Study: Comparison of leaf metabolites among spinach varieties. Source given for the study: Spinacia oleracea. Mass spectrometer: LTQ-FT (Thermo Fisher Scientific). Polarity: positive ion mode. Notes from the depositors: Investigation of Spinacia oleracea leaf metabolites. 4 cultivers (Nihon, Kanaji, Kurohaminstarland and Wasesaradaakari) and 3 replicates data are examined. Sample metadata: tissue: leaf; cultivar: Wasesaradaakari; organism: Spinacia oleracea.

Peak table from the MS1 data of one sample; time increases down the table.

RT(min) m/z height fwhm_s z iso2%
21.60 811.919 1.7e4 65 - -
21.64 460.145 1.1e4 14 - -
21.64 926.871 9.8e3 19 - -
21.69 1118.722 2.8e4 101 - -
21.71 1009.282 4.4e4 10 - -
21.71 522.343 4.3e4 7 - -
21.71 483.323 2.5e4 8 - -
21.71 611.275 1.5e4 8 - -
21.74 631.223 3.0e4 9 - -
21.81 236.184 2.8e4 13 - -
21.84 966.288 3.5e4 9 - -
21.84 771.271 3.4e4 14 - -
21.84 143.118 7.7e3 14 - -
21.88 198.185 1.2e4 13 - -
21.93 540.946 3.1e4 28 - -
21.93 810.880 1.3e4 41 - -
21.93 810.433 1.3e4 26 - -
21.93 304.641 7.3e3 14 - -
22.00 142.097 2.3e4 30 - -
22.00 143.118 7.2e3 36 - -
22.03 529.626 4.1e4 9 2 -
22.03 489.622 2.6e4 9 - -
22.03 501.123 2.5e4 9 - -
22.03 489.637 2.4e4 9 - -
22.03 489.628 2.1e4 9 - -
22.03 811.437 6.4e3 14 - -
22.07 610.211 1.1e4 93 - -
22.07 609.299 6.7e3 25 - -
22.11 379.038 2.8e4 34 - -
22.11 491.300 1.2e4 31 - -
22.16 841.312 3.2e4 6 - -
22.19 932.318 2.2e4 19 - -
22.19 503.248 1.2e4 8 - -
22.22 252.086 4.1e4 5 - -
22.22 181.122 1.7e4 7 - -
22.25 247.557 2.8e4 7 - -
22.25 394.322 9.9e3 20 - -
22.28 609.217 4.4e4 10 - -
22.28 207.159 7.2e3 41 - -
22.31 236.184 3.0e4 28 - -
22.34 803.235 1.6e4 15 - -
22.39 376.042 2.0e4 35 - -
22.42 266.232 4.3e4 28 - -
22.42 198.185 1.2e4 69 - -
22.49 619.202 4.4e4 10 - -
22.49 633.238 3.2e4 14 1 -
22.49 142.097 2.4e4 15 - -
22.53 377.041 3.8e4 24 - -
22.53 456.597 2.9e4 10 - -
22.53 394.326 1.2e4 64 - -
22.53 324.207 9.8e3 40 - -
22.53 609.299 7.5e3 40 - -
22.58 649.233 1.6e4 7 - -
22.58 195.088 5.8e3 27 - -
22.62 677.135 4.3e4 23 1 -
22.62 376.032 2.9e4 36 - -
22.62 839.335 1.8e4 6 - -
22.66 484.184 3.9e4 13 - -
22.66 694.161 2.5e4 18 - -
22.66 142.097 1.9e4 10 - -
22.66 950.335 1.8e4 10 - -
22.66 473.201 8.0e3 18 - -
22.66 810.434 7.1e3 63 - -
22.69 1118.666 6.5e3 21 - -
22.69 380.026 5.4e3 10 - -
22.72 579.207 3.1e4 9 - -
22.72 239.212 7.6e3 19 - -
22.75 581.114 3.1e4 9 - -
22.75 236.184 3.0e4 29 - -
22.75 589.210 2.8e4 13 - -
22.75 827.406 2.7e4 7 - -
22.75 294.597 2.2e4 9 - -
22.75 612.208 1.7e4 66 - -
22.75 559.181 1.7e4 9 - -
22.75 143.118 6.7e3 32 - -
22.75 267.236 6.2e3 43 - -
22.80 1149.533 3.4e4 7 - -
22.80 609.263 1.3e4 53 - -
22.80 391.284 1.2e4 57 - -
22.80 394.318 8.1e3 17 - -
22.80 1103.701 5.0e3 16 - -
22.84 839.370 1.8e4 16 - -
22.84 811.919 1.5e4 44 - -
22.87 378.026 1.3e4 54 - -
22.91 540.612 3.6e4 86 - -
22.91 622.213 2.3e4 16 - -
22.91 469.353 1.9e4 39 - -
22.91 1123.678 7.1e3 18 - -
22.97 266.233 3.8e4 13 - -
22.97 495.331 3.3e4 9 - -
22.97 841.350 3.0e4 9 - -
22.97 810.398 1.5e4 83 - -
22.97 810.378 1.3e4 178 1 -
22.97 611.234 8.5e3 17 - -
23.02 376.042 1.7e4 26 - -
23.02 609.264 1.2e4 37 - -
23.06 249.206 1.8e4 31 - -
23.06 188.018 8.0e3 15 - -
23.09 142.097 2.4e4 26 - -
23.09 281.065 1.7e4 10 - -
